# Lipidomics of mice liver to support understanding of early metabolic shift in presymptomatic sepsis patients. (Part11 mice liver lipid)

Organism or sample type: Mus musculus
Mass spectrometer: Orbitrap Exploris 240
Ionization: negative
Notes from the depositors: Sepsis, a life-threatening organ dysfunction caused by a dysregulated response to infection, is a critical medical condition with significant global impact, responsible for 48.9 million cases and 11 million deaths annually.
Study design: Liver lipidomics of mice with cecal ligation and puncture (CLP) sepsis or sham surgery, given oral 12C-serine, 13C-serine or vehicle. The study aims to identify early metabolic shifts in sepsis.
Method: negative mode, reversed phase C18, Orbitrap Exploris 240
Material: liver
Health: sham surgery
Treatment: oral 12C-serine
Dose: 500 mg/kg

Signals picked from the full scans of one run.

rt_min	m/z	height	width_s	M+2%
6.10	947.178	1.9e7	12	76
6.12	896.204	2.1e6	8	-
6.12	203.087	1.6e6	7	-
6.14	736.492	6.0e6	7	14
6.14	904.212	2.3e6	7	46
6.15	239.060	9.4e7	6	-
6.15	240.059	1.3e7	6	7
6.15	867.187	1.2e7	8	94
6.15	950.177	7.9e6	12	21
6.15	202.079	6.1e6	8	-
6.15	224.027	5.4e6	7	8
6.15	297.047	4.7e6	7	18
6.16	877.215	1.6e8	7	71
6.16	223.028	4.5e7	6	-
6.16	313.078	4.4e7	6	13
6.16	241.056	9.4e6	7	-
6.16	225.025	4.4e6	5	-
6.16	387.097	3.6e6	7	26
6.16	894.205	3.1e6	8	-
6.16	893.155	2.8e6	8	-
6.16	894.155	2.7e6	6	48
6.16	903.211	2.4e6	7	-
6.16	977.134	1.4e6	11	-
6.17	968.101	1.8e6	16	-
6.17	939.161	1.6e6	6	71
6.17	967.104	1.4e6	16	-
6.18	745.503	1.2e6	7	-
6.22	958.072	2.0e6	10	52
6.22	966.103	1.7e6	16	-
6.23	956.073	1.5e6	10	-
6.28	721.147	1.2e7	8	31
6.28	720.150	1.0e7	8	-
6.28	746.167	4.7e6	8	47
6.29	799.142	1.2e7	7	54
6.29	818.066	7.8e6	3	71
6.29	828.095	4.1e6	3	62
6.29	810.034	3.6e6	3	49
6.29	611.133	2.8e6	7	38
6.29	808.036	2.5e6	3	-
6.29	809.038	2.1e6	3	-
